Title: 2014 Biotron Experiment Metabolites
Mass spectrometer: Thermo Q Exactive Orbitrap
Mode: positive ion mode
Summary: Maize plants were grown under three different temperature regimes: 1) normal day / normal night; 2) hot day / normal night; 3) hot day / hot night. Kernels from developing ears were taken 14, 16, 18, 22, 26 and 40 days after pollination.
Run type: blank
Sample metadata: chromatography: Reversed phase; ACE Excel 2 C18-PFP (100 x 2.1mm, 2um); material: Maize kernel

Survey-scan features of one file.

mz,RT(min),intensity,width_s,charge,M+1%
93.0452,11.14,3.1e6,1,-,-
134.0713,11.14,8.3e6,1,-,-
94.0529,11.23,2.1e7,1,1,5
134.0715,11.23,1.0e7,1,-,-
85.0404,11.23,6.5e6,1,-,-
81.0458,11.23,6.0e6,1,-,-
93.0453,11.23,3.6e6,1,-,-
124.0825,11.23,3.6e6,2,1,2
80.0380,11.23,2.1e6,1,-,-
92.0379,11.23,2.1e6,1,-,-
82.0531,11.24,2.8e7,2,-,-
79.0301,11.24,3.1e6,1,-,-
134.0714,11.27,1.1e7,2,-,-
135.0798,11.28,4.6e7,2,1,7
149.0823,11.28,1.7e7,2,1,7
161.0825,11.28,1.5e7,1,1,8
120.0562,11.28,8.5e6,2,1,5
123.0791,11.35,6.1e7,2,1,6
135.0797,11.35,4.2e7,2,1,7
82.0531,11.35,3.1e7,2,1,4
94.0531,11.35,2.1e7,1,1,5
149.0822,11.35,1.7e7,2,1,7
161.0824,11.35,1.3e7,2,1,8
134.0714,11.35,1.1e7,1,-,-
120.0561,11.35,8.5e6,1,1,5
81.0458,11.35,6.4e6,2,-,-
85.0403,11.35,6.4e6,1,1,3
93.0453,11.35,3.4e6,1,-,-
79.0301,11.35,3.1e6,1,1,6
92.0379,11.35,2.0e6,1,-,-
80.0380,11.35,1.9e6,1,-,-
94.0531,11.49,1.6e7,2,1,5
134.0712,11.49,7.2e6,1,-,-
120.0560,11.49,6.1e6,2,1,5
93.0452,11.49,2.6e6,2,-,-
85.0402,11.49,4.7e6,2,1,4
79.0301,11.49,2.3e6,2,1,5
134.0713,11.56,8.1e6,2,-,-
120.0560,11.56,6.4e6,1,1,5
93.0453,11.56,2.2e6,1,-,-
134.0714,11.64,9.3e6,2,-,-
120.0561,11.64,6.5e6,3,1,5
136.0834,11.64,2.4e6,3,-,-
79.0301,11.64,2.3e6,3,1,5
94.0532,11.75,1.8e7,2,1,5
93.0452,11.75,3.1e6,2,-,-
79.0301,11.75,2.6e6,1,-,-
123.0789,11.82,5.7e7,2,1,6
82.0532,11.82,2.7e7,2,1,5
85.0402,11.82,5.4e6,2,1,3
135.0795,11.82,3.8e7,2,1,7
94.0532,11.82,2.0e7,2,1,5
149.0820,11.82,1.5e7,2,1,7
161.0821,11.82,1.1e7,2,1,8
134.0712,11.82,9.8e6,2,-,-
120.0559,11.82,7.5e6,2,1,6
81.0457,11.82,5.7e6,2,-,-
93.0451,11.82,3.0e6,2,-,-
79.0300,11.82,2.6e6,2,1,5
149.0822,11.92,1.6e7,2,1,7
161.0824,11.92,1.3e7,2,1,8
134.0714,11.92,9.7e6,1,-,-
81.0457,11.92,5.7e6,2,-,-
93.0453,11.92,3.1e6,2,-,-
135.0797,11.92,4.1e7,2,1,7
82.0531,11.92,3.0e7,2,1,4
94.0530,11.92,1.9e7,2,1,5
120.0561,11.92,7.7e6,1,1,5
85.0403,11.92,5.7e6,1,1,3
79.0301,11.92,2.7e6,2,-,-
120.0561,12.02,6.7e6,4,1,5
134.0713,12.06,8.3e6,4,-,-
81.0457,12.06,5.0e6,4,-,-
85.0403,12.06,4.9e6,4,1,4
79.0301,12.06,2.5e6,4,1,5
135.0796,12.13,4.2e7,1,1,6
82.0532,12.13,2.7e7,1,1,5
94.0530,12.13,1.8e7,1,1,6
161.0823,12.13,1.3e7,1,1,9
134.0712,12.13,1.0e7,1,-,-
120.0560,12.13,8.3e6,1,1,5
81.0457,12.13,5.7e6,1,-,-
85.0402,12.13,5.1e6,1,-,-
93.0453,12.13,2.7e6,1,-,-
79.0301,12.13,2.5e6,1,1,4
135.0796,12.26,3.9e7,1,1,7
94.0533,12.26,1.7e7,1,1,5
161.0823,12.26,1.3e7,1,1,9
120.0560,12.26,6.5e6,1,1,6
85.0402,12.26,5.0e6,1,1,3
93.0452,12.26,2.7e6,1,-,-
79.0300,12.26,2.3e6,1,1,4
135.0798,12.33,4.4e7,3,1,7
94.0529,12.33,1.9e7,1,1,5
149.0823,12.33,1.9e7,3,1,7
161.0824,12.33,1.5e7,3,1,8
134.0714,12.33,1.1e7,3,-,-
120.0561,12.33,8.6e6,3,1,5
85.0402,12.33,5.8e6,1,1,3
93.0452,12.33,3.1e6,1,-,-
79.0300,12.33,2.7e6,1,1,4
92.0380,12.45,2.0e6,2,-,-
94.0532,12.46,2.1e7,2,1,5
85.0403,12.46,6.2e6,2,1,4
93.0453,12.46,3.2e6,2,-,-
79.0302,12.46,3.1e6,2,1,4
107.0608,12.56,2.4e6,2,-,-
132.0565,12.56,1.9e6,2,-,-
149.0823,12.56,2.0e7,4,1,7
120.0561,12.56,9.5e6,2,1,5
81.0458,12.56,6.7e6,4,-,-
92.0380,12.56,2.4e6,2,-,-
135.0798,12.56,4.6e7,2,1,7
82.0532,12.56,3.6e7,2,1,5
94.0532,12.56,2.3e7,2,1,5
161.0824,12.56,1.7e7,2,1,9
134.0714,12.56,1.3e7,2,-,-
85.0403,12.56,5.9e6,2,1,3
93.0453,12.56,3.5e6,2,-,-
79.0302,12.56,3.1e6,2,1,5
80.0380,12.56,2.0e6,4,-,-
123.0790,12.72,9.9e7,3,1,6
82.0531,12.72,4.5e7,3,1,4
120.0559,12.72,1.0e7,2,1,4
85.0402,12.72,7.2e6,3,1,4
93.0452,12.72,4.0e6,3,-,-
79.0300,12.72,3.6e6,2,1,5
92.0378,12.72,3.0e6,2,-,-
80.0378,12.72,2.0e6,3,-,-
134.0712,12.74,1.3e7,2,-,-
176.1052,12.74,1.1e7,1,1,9
81.0457,12.74,1.1e7,2,-,-
108.0695,12.74,3.5e6,1,1,6
84.0566,12.74,2.2e6,1,-,-
133.0643,12.74,2.2e6,1,-,-
135.0795,12.74,6.4e7,2,1,7
161.0823,12.74,3.4e7,1,1,8
94.0531,12.74,3.4e7,1,1,5
149.0820,12.74,3.2e7,2,1,7
107.0608,12.74,6.0e6,1,-,-
132.0562,12.74,2.7e6,2,-,-
135.0797,12.89,1.6e7,1,1,6
123.0791,12.89,1.4e7,1,1,6
82.0534,12.89,7.8e6,1,1,5
94.0534,12.89,7.1e6,1,1,5
149.0822,12.89,4.3e6,1,1,7
134.0713,12.89,3.5e6,1,-,-
85.0403,12.89,2.9e6,1,1,4
161.0823,12.89,2.9e6,1,1,8
120.0561,12.89,2.7e6,1,1,5
81.0458,12.89,2.1e6,1,-,-
94.0531,13.09,2.5e7,2,1,6
93.0452,13.09,3.6e6,2,-,-
92.0379,13.09,2.4e6,1,-,-
85.0402,13.19,7.2e6,2,-,-
93.0452,13.19,4.0e6,2,-,-
79.0301,13.19,3.7e6,1,1,5
80.0379,13.19,2.1e6,5,-,-
120.0562,13.57,1.0e7,2,1,5
92.0380,13.57,2.9e6,2,-,-
134.0713,13.78,1.3e7,125,-,-
135.0796,13.90,5.5e7,125,-,-
149.0821,13.90,2.9e7,119,1,7
124.0823,13.90,5.9e6,114,1,3
132.0563,13.90,2.6e6,96,-,-
83.0568,14.04,2.1e6,122,-,-
123.0790,14.41,1.0e8,109,-,-
82.0531,14.41,4.5e7,124,-,-
136.0832,14.41,4.0e6,125,-,-
94.0532,14.53,2.9e7,103,-,-
161.0823,14.53,2.9e7,79,-,-
107.0607,14.90,5.7e6,96,-,-
162.0862,14.90,2.4e6,78,-,-
111.0924,15.81,3.7e7,0,-,-
139.1233,15.81,9.0e6,0,-,-
125.0834,15.81,8.3e6,1,-,-
98.0721,15.81,6.1e6,1,-,-
167.1044,15.81,3.8e6,0,-,-
166.1080,15.81,2.2e6,0,-,-
90.0923,15.81,2.1e6,1,-,-
128.0573,15.82,8.1e7,1,1,2
113.0470,15.82,2.0e7,1,1,2
112.0628,15.82,1.7e7,1,-,-
126.0779,15.82,1.7e7,1,-,-
127.0625,15.82,1.4e7,1,-,-
170.0798,15.82,1.3e7,1,-,-
155.0681,15.82,9.7e6,1,-,-
142.0836,15.82,8.0e6,1,-,-
153.0891,15.82,6.4e6,1,-,-
152.0684,15.82,6.1e6,1,-,-
151.0736,15.82,5.3e6,1,-,-
139.0735,15.82,4.8e6,1,-,-
167.0675,15.82,4.0e6,1,-,-
85.0520,15.82,3.6e6,1,-,-
140.0568,15.82,3.5e6,1,-,-
86.0359,15.82,3.5e6,1,-,-
165.0882,15.82,3.4e6,1,-,-
139.0627,15.82,3.3e6,1,-,-
152.0577,15.82,3.2e6,1,-,-
112.0517,15.82,3.2e6,1,-,-
